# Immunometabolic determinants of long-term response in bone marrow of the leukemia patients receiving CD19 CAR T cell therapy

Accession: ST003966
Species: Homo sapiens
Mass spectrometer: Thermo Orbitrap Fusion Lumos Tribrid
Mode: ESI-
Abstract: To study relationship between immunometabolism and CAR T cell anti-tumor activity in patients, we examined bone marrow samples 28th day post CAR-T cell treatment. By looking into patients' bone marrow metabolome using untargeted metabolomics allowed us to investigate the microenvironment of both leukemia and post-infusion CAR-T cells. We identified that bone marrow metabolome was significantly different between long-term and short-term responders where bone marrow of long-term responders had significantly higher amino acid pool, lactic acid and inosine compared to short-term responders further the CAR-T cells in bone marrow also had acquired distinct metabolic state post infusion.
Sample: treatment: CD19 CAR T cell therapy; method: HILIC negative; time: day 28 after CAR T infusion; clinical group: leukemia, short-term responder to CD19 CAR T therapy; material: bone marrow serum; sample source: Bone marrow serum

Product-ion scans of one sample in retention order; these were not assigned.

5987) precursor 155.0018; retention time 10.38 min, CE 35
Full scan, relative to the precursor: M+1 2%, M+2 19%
{"masses": [59.013],
 "heights": [100]}

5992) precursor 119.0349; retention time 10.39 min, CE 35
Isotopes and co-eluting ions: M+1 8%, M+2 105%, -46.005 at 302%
{"masses": [59.013],
 "heights": [100]}

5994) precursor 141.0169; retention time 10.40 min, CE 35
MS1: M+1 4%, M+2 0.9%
{"masses": [59.013],
 "heights": [100]}

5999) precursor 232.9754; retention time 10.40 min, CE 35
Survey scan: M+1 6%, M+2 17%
{"masses": [59.013],
 "heights": [100]}

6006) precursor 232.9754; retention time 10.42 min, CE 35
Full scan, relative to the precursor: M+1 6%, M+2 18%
{"masses": [59.013],
 "heights": [100]}

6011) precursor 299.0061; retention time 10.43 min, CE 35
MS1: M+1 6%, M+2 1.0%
{"masses": [59.013, 89.021, 129.001, 132.982, 174.992, 217.002],
 "heights": [100, 8, 6, 3, 24, 38]}

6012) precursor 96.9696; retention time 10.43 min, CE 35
{"masses": [76.970, 78.959, 79.957, 96.969],
 "heights": [4, 100, 4, 6]}

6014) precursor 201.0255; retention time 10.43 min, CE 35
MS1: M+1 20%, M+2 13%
{"masses": [59.013],
 "heights": [100]}

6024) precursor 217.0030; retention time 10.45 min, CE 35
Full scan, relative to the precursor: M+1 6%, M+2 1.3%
{"masses": [59.013, 174.992],
 "heights": [100, 5]}

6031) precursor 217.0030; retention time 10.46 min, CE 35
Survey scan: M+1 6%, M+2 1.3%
{"masses": [59.013, 60.017, 175.995],
 "heights": [100, 54, 6]}

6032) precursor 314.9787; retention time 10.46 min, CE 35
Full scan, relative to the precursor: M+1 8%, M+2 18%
{"masses": [59.013, 188.985, 232.974, 255.232],
 "heights": [100, 7, 10, 9]}

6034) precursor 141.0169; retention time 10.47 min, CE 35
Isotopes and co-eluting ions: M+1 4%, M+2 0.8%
{"masses": [59.013],
 "heights": [100]}

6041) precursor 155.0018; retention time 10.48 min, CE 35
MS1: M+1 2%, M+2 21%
{"masses": [59.013],
 "heights": [100]}

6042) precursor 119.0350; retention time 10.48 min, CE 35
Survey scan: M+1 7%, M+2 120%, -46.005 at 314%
{"masses": [59.013],
 "heights": [100]}

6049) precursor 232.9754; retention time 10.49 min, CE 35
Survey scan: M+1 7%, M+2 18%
{"masses": [59.013],
 "heights": [100]}

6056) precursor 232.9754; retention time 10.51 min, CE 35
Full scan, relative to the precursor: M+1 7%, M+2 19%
{"masses": [59.013, 87.982],
 "heights": [100, 4]}

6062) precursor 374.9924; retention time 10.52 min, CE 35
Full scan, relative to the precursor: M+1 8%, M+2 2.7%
{"masses": [59.013, 78.959, 174.992, 201.025, 210.910, 217.003, 226.982],
 "heights": [80, 7, 41, 6, 8, 100, 4]}

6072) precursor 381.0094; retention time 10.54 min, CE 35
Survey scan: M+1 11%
{"masses": [59.013, 89.021, 129.001, 174.992, 217.003],
 "heights": [51, 3, 5, 33, 100]}

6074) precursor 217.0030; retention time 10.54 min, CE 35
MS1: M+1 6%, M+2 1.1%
{"masses": [59.013, 174.992],
 "heights": [100, 5]}

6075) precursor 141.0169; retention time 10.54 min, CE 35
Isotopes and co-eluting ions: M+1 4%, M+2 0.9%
{"masses": [59.013],
 "heights": [100]}

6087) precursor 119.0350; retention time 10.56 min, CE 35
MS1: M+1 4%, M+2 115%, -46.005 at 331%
{"masses": [59.013],
 "heights": [100]}

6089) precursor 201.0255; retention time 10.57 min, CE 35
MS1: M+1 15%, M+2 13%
{"masses": [59.013],
 "heights": [100]}

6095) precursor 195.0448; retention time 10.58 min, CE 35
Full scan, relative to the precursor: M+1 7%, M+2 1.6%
{"masses": [59.013, 60.053, 61.059, 68.995, 87.042, 88.015, 88.048, 89.021, 89.054, 90.027, 112.015, 112.985, 113.021, 114.027],
 "heights": [49, 15, 15, 100, 14, 30, 38, 75, 16, 13, 22, 25, 61, 45]}

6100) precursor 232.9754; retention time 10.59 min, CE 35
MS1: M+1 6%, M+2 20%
{"masses": [59.013],
 "heights": [100]}

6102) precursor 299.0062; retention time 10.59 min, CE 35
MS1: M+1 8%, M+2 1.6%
{"masses": [59.013, 68.995, 78.959, 89.021, 112.985, 129.001, 174.992, 217.002],
 "heights": [100, 4, 3, 11, 4, 6, 24, 39]}

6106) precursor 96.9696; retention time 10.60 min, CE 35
{"masses": [76.970, 78.959, 79.957, 96.969],
 "heights": [4, 100, 4, 7]}

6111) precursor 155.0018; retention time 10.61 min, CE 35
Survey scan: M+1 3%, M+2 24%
{"masses": [59.013],
 "heights": [100]}

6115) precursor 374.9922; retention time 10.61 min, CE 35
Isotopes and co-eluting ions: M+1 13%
{"masses": [59.013, 78.959, 143.972, 144.978, 174.992, 201.025, 210.909, 217.002, 226.981],
 "heights": [77, 8, 3, 4, 43, 3, 8, 100, 4]}

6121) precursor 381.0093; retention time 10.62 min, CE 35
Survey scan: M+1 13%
{"masses": [59.013, 129.001, 174.992, 217.002],
 "heights": [45, 3, 36, 100]}

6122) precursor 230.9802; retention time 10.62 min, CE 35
{"masses": [59.013, 72.993, 149.596, 149.605, 149.616, 149.627, 149.636, 149.677],
 "heights": [100, 6, 4, 4, 7, 5, 4, 3]}

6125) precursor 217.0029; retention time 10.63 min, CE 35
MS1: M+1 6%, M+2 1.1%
{"masses": [59.013, 174.992],
 "heights": [100, 5]}

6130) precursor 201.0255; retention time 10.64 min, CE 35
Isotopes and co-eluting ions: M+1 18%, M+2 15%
{"masses": [59.013],
 "heights": [100]}

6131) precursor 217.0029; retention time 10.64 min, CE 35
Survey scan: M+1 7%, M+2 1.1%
{"masses": [52.994, 59.013, 60.017],
 "heights": [3, 100, 50]}

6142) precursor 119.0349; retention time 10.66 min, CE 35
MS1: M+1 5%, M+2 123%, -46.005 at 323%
{"masses": [59.013],
 "heights": [100]}

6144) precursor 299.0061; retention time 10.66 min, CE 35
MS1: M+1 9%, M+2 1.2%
{"masses": [59.013, 68.995, 89.021, 112.985, 128.007, 174.992, 217.002],
 "heights": [100, 4, 9, 3, 3, 22, 36]}

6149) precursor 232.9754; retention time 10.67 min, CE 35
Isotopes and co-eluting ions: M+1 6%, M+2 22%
{"masses": [59.013],
 "heights": [100]}

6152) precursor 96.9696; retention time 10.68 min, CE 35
{"masses": [76.970, 78.959, 79.957, 96.969],
 "heights": [3, 100, 3, 7]}

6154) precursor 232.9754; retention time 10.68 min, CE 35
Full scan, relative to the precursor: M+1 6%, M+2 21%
{"masses": [59.013, 87.982],
 "heights": [100, 3]}

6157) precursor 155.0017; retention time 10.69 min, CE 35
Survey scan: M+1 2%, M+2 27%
{"masses": [59.013],
 "heights": [100]}

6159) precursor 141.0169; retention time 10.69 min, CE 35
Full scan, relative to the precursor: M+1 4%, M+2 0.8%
{"masses": [59.013],
 "heights": [100]}

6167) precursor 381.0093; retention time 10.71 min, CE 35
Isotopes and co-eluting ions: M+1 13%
{"masses": [59.013, 174.992, 217.002],
 "heights": [50, 28, 100]}

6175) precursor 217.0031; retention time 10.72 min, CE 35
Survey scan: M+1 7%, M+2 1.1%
{"masses": [59.013, 174.992],
 "heights": [100, 5]}

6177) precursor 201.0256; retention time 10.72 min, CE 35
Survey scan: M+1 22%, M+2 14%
{"masses": [59.013],
 "heights": [100]}

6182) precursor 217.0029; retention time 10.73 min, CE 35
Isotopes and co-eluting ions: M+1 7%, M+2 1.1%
{"masses": [59.013, 60.017, 175.995],
 "heights": [100, 46, 4]}

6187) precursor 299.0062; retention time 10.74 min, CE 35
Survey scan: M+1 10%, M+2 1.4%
{"masses": [59.013, 89.021, 174.992, 217.002],
 "heights": [100, 10, 26, 38]}

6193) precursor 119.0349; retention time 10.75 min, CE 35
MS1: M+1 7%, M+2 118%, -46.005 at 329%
{"masses": [59.013],
 "heights": [100]}

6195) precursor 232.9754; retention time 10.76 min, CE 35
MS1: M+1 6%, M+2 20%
{"masses": [59.013],
 "heights": [100]}

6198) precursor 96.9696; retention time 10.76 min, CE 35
{"masses": [76.970, 78.959, 79.957, 96.969],
 "heights": [4, 100, 3, 3]}

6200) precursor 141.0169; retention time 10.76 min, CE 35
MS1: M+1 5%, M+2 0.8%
{"masses": [59.013],
 "heights": [100]}

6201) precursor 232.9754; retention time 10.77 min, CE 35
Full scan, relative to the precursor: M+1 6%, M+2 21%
{"masses": [59.013],
 "heights": [100]}

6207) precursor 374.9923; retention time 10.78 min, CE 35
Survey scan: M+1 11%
{"masses": [59.013, 174.992, 217.002],
 "heights": [65, 41, 100]}

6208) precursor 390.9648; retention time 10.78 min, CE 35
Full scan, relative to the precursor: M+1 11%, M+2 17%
{"masses": [59.013, 174.992, 217.003, 232.975],
 "heights": [70, 41, 100, 3]}

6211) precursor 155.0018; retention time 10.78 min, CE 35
{"masses": [59.013],
 "heights": [100]}

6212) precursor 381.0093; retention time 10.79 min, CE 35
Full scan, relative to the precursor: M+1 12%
{"masses": [59.013, 174.992, 217.002],
 "heights": [56, 32, 100]}

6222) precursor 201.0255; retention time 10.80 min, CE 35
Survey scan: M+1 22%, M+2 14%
{"masses": [59.013],
 "heights": [100]}

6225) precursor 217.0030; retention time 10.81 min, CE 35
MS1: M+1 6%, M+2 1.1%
{"masses": [59.013, 174.992],
 "heights": [100, 5]}

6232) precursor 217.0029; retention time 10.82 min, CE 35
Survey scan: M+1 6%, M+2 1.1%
{"masses": [59.013, 60.017, 175.995],
 "heights": [100, 53, 5]}

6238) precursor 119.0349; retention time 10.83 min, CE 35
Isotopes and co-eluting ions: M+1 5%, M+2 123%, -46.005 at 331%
{"masses": [59.013],
 "heights": [100]}

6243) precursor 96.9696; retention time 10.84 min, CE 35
{"masses": [76.970, 78.959, 79.957, 96.969],
 "heights": [4, 100, 3, 4]}

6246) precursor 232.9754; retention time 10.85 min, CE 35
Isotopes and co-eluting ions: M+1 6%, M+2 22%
{"masses": [59.013],
 "heights": [100]}

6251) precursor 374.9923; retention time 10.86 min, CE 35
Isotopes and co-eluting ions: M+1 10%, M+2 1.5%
{"masses": [59.013, 174.992, 217.002],
 "heights": [66, 44, 100]}

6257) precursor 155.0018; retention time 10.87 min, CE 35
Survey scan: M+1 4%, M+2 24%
{"masses": [59.013],
 "heights": [100]}

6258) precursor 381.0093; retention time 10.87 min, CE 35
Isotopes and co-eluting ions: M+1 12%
{"masses": [59.013, 174.992, 217.002],
 "heights": [49, 21, 100]}

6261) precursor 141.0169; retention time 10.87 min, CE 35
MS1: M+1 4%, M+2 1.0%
{"masses": [59.013],
 "heights": [100]}

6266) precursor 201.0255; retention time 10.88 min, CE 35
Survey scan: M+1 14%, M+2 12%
{"masses": [59.013],
 "heights": [100]}

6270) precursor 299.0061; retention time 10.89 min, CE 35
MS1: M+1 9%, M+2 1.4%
{"masses": [59.013, 89.021, 174.992, 217.002],
 "heights": [100, 6, 26, 39]}

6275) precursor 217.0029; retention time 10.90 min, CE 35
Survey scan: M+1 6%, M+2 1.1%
{"masses": [59.013, 174.992],
 "heights": [100, 5]}

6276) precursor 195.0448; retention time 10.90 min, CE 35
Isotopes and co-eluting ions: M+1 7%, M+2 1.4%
{"masses": [59.013, 60.053, 61.059, 68.995, 87.042, 88.015, 88.048, 89.021, 89.054, 101.001, 112.015, 112.985, 113.021, 114.027],
 "heights": [38, 10, 14, 100, 13, 16, 27, 47, 12, 14, 12, 23, 36, 31]}

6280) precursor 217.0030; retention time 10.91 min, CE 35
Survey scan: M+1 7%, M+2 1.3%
{"masses": [59.013, 60.017, 175.995],
 "heights": [100, 51, 5]}

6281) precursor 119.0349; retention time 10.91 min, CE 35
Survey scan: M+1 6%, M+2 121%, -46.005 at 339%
{"masses": [59.013],
 "heights": [100]}

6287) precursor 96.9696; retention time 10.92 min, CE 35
{"masses": [76.970, 78.959, 79.957, 96.969],
 "heights": [3, 100, 4, 7]}

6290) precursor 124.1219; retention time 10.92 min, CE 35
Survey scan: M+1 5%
{"masses": [40.019, 41.998, 66.035, 94.029, 124.121],
 "heights": [4, 4, 35, 33, 100]}

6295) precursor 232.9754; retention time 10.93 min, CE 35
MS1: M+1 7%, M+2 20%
{"masses": [59.013],
 "heights": [100]}

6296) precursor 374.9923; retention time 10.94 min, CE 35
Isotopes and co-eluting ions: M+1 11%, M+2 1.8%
{"masses": [59.013, 174.992, 217.002],
 "heights": [67, 43, 100]}

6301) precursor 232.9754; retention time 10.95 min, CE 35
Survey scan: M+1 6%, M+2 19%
{"masses": [59.013, 87.982],
 "heights": [100, 3]}

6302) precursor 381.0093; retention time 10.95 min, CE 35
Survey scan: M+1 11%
{"masses": [59.013, 174.992, 217.002],
 "heights": [49, 28, 100]}

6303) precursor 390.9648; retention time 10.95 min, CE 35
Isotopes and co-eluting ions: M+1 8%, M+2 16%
{"masses": [59.013, 174.992, 217.002],
 "heights": [66, 33, 100]}

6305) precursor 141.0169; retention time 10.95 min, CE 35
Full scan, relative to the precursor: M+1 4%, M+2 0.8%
{"masses": [59.013],
 "heights": [100]}

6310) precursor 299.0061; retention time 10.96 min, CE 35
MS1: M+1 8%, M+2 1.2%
{"masses": [59.013, 89.021, 132.981, 174.992, 217.002],
 "heights": [100, 4, 4, 27, 38]}

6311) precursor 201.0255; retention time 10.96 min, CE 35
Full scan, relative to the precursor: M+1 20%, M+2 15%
{"masses": [59.013],
 "heights": [100]}

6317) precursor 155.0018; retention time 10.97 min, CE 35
{"masses": [59.013],
 "heights": [100]}

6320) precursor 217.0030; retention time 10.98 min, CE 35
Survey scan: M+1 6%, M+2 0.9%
{"masses": [59.013, 174.992],
 "heights": [100, 5]}

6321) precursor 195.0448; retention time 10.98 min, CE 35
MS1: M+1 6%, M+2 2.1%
{"masses": [59.013, 60.053, 61.059, 68.995, 78.959, 88.015, 88.048, 89.021, 89.054, 101.002, 112.015, 112.985, 113.021, 114.027],
 "heights": [45, 15, 11, 100, 11, 32, 31, 51, 15, 16, 17, 31, 49, 34]}

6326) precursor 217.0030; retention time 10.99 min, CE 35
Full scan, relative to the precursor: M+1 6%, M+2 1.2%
{"masses": [59.013, 60.017, 175.995],
 "heights": [100, 46, 4]}

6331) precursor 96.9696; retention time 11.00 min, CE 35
{"masses": [76.970, 78.959, 79.957, 96.969],
 "heights": [3, 100, 3, 6]}

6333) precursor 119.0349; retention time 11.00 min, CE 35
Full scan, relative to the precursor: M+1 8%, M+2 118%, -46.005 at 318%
{"masses": [59.013],
 "heights": [100]}

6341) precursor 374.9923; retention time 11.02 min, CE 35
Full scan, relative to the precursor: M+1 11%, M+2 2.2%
{"masses": [59.013, 174.992, 217.002],
 "heights": [63, 42, 100]}

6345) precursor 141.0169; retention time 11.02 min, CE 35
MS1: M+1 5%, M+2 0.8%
{"masses": [59.013],
 "heights": [100]}

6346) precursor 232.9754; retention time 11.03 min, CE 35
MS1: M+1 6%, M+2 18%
{"masses": [59.013],
 "heights": [100]}

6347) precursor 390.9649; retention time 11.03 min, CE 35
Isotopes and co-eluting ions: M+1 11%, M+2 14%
{"masses": [59.013, 174.992, 217.003],
 "heights": [66, 34, 100]}

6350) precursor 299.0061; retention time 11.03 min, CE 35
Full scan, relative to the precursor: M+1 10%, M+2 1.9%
{"masses": [59.013, 89.021, 174.992, 217.003],
 "heights": [100, 4, 26, 37]}
